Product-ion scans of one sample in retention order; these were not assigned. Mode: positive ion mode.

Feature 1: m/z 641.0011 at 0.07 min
338.4962|23
602.0214|100

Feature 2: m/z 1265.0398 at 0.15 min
226.9509|3
644.0101|100
645.0160|21
646.0153|10

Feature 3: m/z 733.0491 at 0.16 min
115.0371|19
131.0012|6
132.0045|4
149.0130|7
158.9676|4
167.0240|5
377.0169|22
602.0314|6
622.0273|45
623.0334|12
644.0088|100
645.0110|8

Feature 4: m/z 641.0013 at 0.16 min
115.0401|20
602.0203|100
622.0226|19

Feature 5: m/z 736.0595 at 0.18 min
115.0357|9
131.0023|12
149.0108|3
167.0258|4
377.0172|13
602.0202|6
622.0283|38
623.0389|7
641.0054|3
644.0106|100
645.0106|11
646.0123|3

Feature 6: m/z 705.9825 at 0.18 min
602.0257|15
603.0259|5
622.0258|7
644.0096|100
645.0125|15
685.9778|6
705.9807|32

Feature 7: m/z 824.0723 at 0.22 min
175.1183|100
176.1212|10
197.0993|11
203.0516|21
213.0741|42
215.0749|5
219.0828|8
235.0566|27
251.0316|29
337.1760|13
349.2276|7
371.2057|29
372.2013|8
387.1806|11
393.1819|8
409.1631|12
411.1541|6
425.1397|7
465.1001|6
473.1041|7
644.0067|27
647.2159|6

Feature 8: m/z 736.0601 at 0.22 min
175.1185|67
176.1208|11
196.8769|59
197.1007|24
198.8759|14
212.8489|11
213.0749|100
214.0788|15
215.0750|14
219.0268|21
222.9911|14
235.0571|37
251.0297|49
253.0311|11
371.2055|8
373.0234|12
374.9061|8
375.1229|15
387.1894|11
409.1656|11
425.1416|8
431.1543|9

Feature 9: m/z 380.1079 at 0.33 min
140.0230|2
146.0229|4
149.0276|1
152.0231|2
155.0287|11
158.9969|2
161.0281|4
164.0331|4
170.0336|6
170.9967|3
182.0340|4
182.9971|2
189.0070|2
191.0391|14
200.0442|37
201.0065|2
201.0464|1
203.0526|100
204.0563|4
209.0493|2
219.0179|2
237.0282|1

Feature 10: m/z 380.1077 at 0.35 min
98.9758|1
125.0169|1
140.0228|1
146.0228|3
149.0280|1
152.0235|1
155.0282|6
158.9969|2
161.0282|4
164.0338|2
170.0335|4
170.9961|2
182.0334|3
189.0066|1
191.0389|11
200.0443|27
201.0080|1
201.0451|1
203.0526|100
204.0563|3
209.0493|2
219.0178|2

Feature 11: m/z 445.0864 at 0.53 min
98.9744|20
128.9867|7
144.9807|43
158.9960|100
162.9931|14
170.9958|71
174.9927|8
177.0078|35
182.0359|11
189.0067|44
191.0404|26
200.0443|41
203.0529|15
205.0016|15
209.0525|9
219.0181|68
220.0201|13
231.0161|9
249.0291|39
265.0237|43
279.0385|21
283.0367|13

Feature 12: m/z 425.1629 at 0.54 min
161.0243|4
169.0098|4
171.9892|3
172.0433|7
181.9670|4
189.0126|8
191.0405|5
196.9656|3
200.0429|10
200.9996|4
203.0531|85
204.0599|6
207.0234|12
209.0499|3
214.0529|4
219.0205|5
225.0352|11
237.0238|4
245.0999|100
246.0997|12
349.0733|5

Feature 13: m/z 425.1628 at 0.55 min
85.0286|5
144.9814|4
152.9866|4
170.9957|4
172.0439|8
179.0371|4
182.0322|5
186.9725|4
187.9505|4
189.0132|12
191.0430|7
200.0425|15
203.0531|100
204.0554|10
207.0227|9
212.9243|4
225.0327|5
227.0309|5
245.0990|97
246.1025|6
247.0396|5
289.0595|4

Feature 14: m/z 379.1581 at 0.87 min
115.9591|6
131.0020|7
155.0271|7
158.9622|5
158.9986|6
182.0349|7
200.0405|5
203.0525|100
217.1058|17
377.1497|8
379.1574|92

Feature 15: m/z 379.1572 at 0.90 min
182.0356|4
191.0412|4
200.0468|15
203.0516|83
217.1056|19
377.1393|5
379.1564|100

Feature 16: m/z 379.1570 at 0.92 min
131.0023|9
149.0097|5
158.9621|5
191.0364|9
200.0446|5
203.0522|61
216.1239|5
217.1051|12
331.9522|5
379.1575|100

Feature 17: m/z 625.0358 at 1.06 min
331.9543|1
393.9718|2
413.9773|1
415.9734|2
455.9873|2
475.9937|2
477.9899|4
540.0057|11
541.0093|2
558.0168|4
622.0288|100
623.0312|19

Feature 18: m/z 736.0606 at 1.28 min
115.0373|18
149.0155|5
203.0531|4
377.0132|5
622.0309|26
644.0085|100
645.0044|18

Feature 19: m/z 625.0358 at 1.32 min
331.9541|2
351.9601|1
393.9716|3
413.9771|2
415.9729|1
455.9878|2
475.9940|3
477.9891|5
540.0065|12
541.0088|2
558.0163|4
622.0286|100
623.0312|17

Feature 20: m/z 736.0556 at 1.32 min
115.0428|10
377.0143|5
622.0318|31
644.0087|100
645.0069|15

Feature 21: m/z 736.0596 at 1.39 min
115.0364|16
131.0017|14
149.0128|5
377.0120|9
622.0273|35
623.0278|4
644.0085|100
645.0162|16
677.9649|4

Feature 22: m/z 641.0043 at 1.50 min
602.0234|100

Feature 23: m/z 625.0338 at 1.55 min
331.9538|1
393.9719|2
413.9763|2
415.9727|1
455.9874|2
475.9939|3
477.9895|4
540.0061|11
541.0076|2
558.0165|4
622.0289|100
623.0320|18

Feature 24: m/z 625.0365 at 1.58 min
331.9544|1
393.9710|3
413.9776|2
415.9739|2
455.9899|2
475.9937|2
477.9890|4
540.0067|11
541.0092|2
558.0164|4
622.0287|100
623.0316|18

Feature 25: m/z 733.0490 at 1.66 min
115.0377|12
131.0016|14
149.0080|4
377.0171|6
602.0255|5
622.0347|26
641.0005|5
644.0107|100
645.0116|9

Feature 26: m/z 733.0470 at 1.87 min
115.0365|21
131.0033|30
149.0123|16
377.0147|17
602.0373|6
622.0283|54
644.0100|100
645.0137|20

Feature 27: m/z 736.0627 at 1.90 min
115.0357|21
131.0035|13
149.0106|8
167.0214|4
377.0175|8
602.0170|4
622.0275|39
623.0301|9
644.0103|100
645.0141|13

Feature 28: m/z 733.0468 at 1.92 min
115.0357|10
131.0015|25
149.0111|10
377.0185|5
622.0311|31
644.0087|100
645.0126|6

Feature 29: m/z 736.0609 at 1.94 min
115.0375|11
130.9995|13
149.0124|12
377.0198|11
602.0191|6
622.0287|31
623.0300|6
624.0399|5
644.0121|100
645.0138|11

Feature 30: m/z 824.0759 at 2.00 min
203.0532|100
204.0548|8
221.0586|2
622.0275|3
644.0112|42
645.0115|12

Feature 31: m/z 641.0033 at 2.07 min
393.9666|31
602.0265|100
622.0305|25

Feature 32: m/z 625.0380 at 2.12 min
331.9543|1
351.9610|1
393.9712|2
413.9785|1
415.9721|1
455.9883|2
475.9946|2
477.9904|4
540.0069|11
541.0088|1
558.0167|4
622.0290|100
623.0317|17

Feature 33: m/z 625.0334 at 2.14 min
331.9545|1
393.9713|2
413.9775|1
415.9742|2
455.9879|2
475.9928|2
477.9894|4
540.0063|12
541.0082|2
558.0163|4
622.0287|100
623.0316|18

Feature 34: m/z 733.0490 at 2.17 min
115.0363|18
131.0027|15
149.0114|6
223.0506|4
377.0198|9
602.0231|4
622.0324|38
623.0239|9
644.0129|100
645.0136|11

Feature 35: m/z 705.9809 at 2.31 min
602.0240|19
644.0114|100
645.0121|22
685.9755|9
705.9813|45

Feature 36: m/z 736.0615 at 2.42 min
115.0360|22
131.0031|11
149.0108|8
377.0123|8
602.0386|4
622.0276|33
644.0110|100
645.0154|9

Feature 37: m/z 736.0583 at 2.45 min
115.0383|11
131.0020|8
149.0135|10
377.0157|15
386.0225|3
602.0168|4
622.0320|28
623.0330|7
644.0109|100
645.0121|15

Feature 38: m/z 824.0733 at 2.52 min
203.0526|100
204.0572|6
226.9491|4
622.0235|6
644.0110|53
645.0149|12

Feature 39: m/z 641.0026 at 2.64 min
602.0198|100

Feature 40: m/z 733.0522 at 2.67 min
115.0381|10
131.0032|15
377.0164|7
603.0209|4
622.0283|27
623.0336|6
644.0123|100
645.0121|6

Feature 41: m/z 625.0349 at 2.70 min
331.9549|1
393.9721|3
413.9782|2
415.9735|2
455.9878|2
475.9947|3
477.9901|5
540.0066|11
541.0105|1
558.0182|4
622.0291|100
623.0316|17

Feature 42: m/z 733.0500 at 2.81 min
115.0355|11
131.0006|20
167.0270|6
223.0479|6
377.0171|14
602.0150|5
622.0294|43
644.0096|100
645.0120|7

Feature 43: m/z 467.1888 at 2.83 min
287.1217|7
449.1747|11
467.1882|100

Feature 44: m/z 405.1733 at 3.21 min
83.0859|7
84.0463|7
86.0062|3
86.9928|3
116.0165|25
118.0093|3
129.0676|6
130.0512|8
130.0682|5
144.0111|22
145.0602|4
156.0851|7
157.0670|3
159.0832|22
162.0218|100
163.0266|3
216.0681|5
259.1116|14
262.1105|16
333.1475|10
387.2421|3
405.1730|4

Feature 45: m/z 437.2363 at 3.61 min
435.2228|2
437.2361|100

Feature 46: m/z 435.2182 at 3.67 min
217.1215|3
273.1656|7
435.2201|100

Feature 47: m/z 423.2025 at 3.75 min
112.9909|1
131.0004|3
149.0120|2
405.1925|14
406.1929|4
407.1960|2
423.2030|100

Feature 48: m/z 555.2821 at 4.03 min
537.2751|5
553.2401|1
555.2823|100

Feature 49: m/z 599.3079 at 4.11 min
597.2344|40
599.3094|100

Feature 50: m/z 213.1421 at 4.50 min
69.0469|7
84.9604|7
95.0058|22
111.0383|51
113.0163|12
127.0328|19
129.0477|100
131.0289|9
145.0437|19
147.0211|4
177.0821|4
179.0015|5
179.1017|7
195.0920|4
195.1306|16
197.1063|6
213.1422|13

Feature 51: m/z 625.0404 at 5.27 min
331.9550|1
393.9702|2
413.9777|2
415.9728|1
455.9887|2
475.9939|2
477.9892|4
540.0062|11
541.0103|1
558.0164|3
622.0291|100
623.0325|17

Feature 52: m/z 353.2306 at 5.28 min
271.9300|5
276.4907|5
297.4869|8
353.2321|100

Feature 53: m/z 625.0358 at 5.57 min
331.9539|1
393.9708|2
413.9770|2
415.9738|1
455.9872|2
475.9944|3
477.9892|4
540.0060|11
541.0093|2
558.0164|4
622.0283|100
623.0312|18

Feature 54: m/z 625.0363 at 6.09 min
331.9537|1
393.9712|3
413.9778|2
415.9737|2
455.9869|2
475.9940|2
477.9898|4
540.0064|10
541.0110|1
558.0160|3
622.0287|100
623.0318|17

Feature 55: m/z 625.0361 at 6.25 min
331.9540|1
351.9598|1
393.9713|2
413.9771|2
415.9737|2
455.9875|2
475.9937|3
477.9895|4
540.0063|12
541.0091|1
558.0175|4
622.0287|100
623.0319|17

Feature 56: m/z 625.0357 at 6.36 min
331.9543|1
393.9714|2
413.9784|1
415.9741|2
455.9889|2
475.9940|2
477.9896|5
540.0062|12
541.0095|1
558.0161|4
622.0287|100
623.0319|17

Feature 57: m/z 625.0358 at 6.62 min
331.9536|1
393.9716|2
413.9773|1
415.9734|2
455.9867|2
475.9932|3
477.9893|4
540.0060|12
541.0092|2
558.0167|4
622.0283|100
623.0314|17

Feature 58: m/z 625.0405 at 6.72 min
331.9555|1
351.9604|1
393.9718|3
413.9777|2
415.9726|2
455.9880|2
475.9938|2
477.9918|5
540.0059|11
541.0090|2
558.0176|4
622.0290|100
623.0316|18

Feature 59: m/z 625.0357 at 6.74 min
331.9545|1
393.9705|3
413.9768|1
415.9734|2
455.9875|2
475.9937|2
477.9894|4
540.0067|12
541.0077|2
558.0168|4
622.0287|100
623.0321|17

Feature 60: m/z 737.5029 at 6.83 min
270.9857|4
644.0114|18
737.4998|100

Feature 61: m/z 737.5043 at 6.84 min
184.0756|4
644.0077|18
737.5005|100

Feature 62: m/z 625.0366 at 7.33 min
331.9549|1
351.9612|1
393.9715|3
413.9782|2
415.9734|2
455.9874|3
475.9948|3
477.9904|5
540.0068|13
541.0101|2
558.0172|4
622.0289|100
623.0324|17

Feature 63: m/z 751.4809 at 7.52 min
158.9640|4
576.5083|5
751.4822|100

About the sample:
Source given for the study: food metagenome
Mass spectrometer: maXis
Preparation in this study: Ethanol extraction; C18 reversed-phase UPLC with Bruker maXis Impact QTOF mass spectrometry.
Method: C18 RP-UPLC, Bruker maXis Impact QTOF
Material: food
Extract: ethanol
Project: ONR - Human Diet - QTOF
Keywords: food
Repository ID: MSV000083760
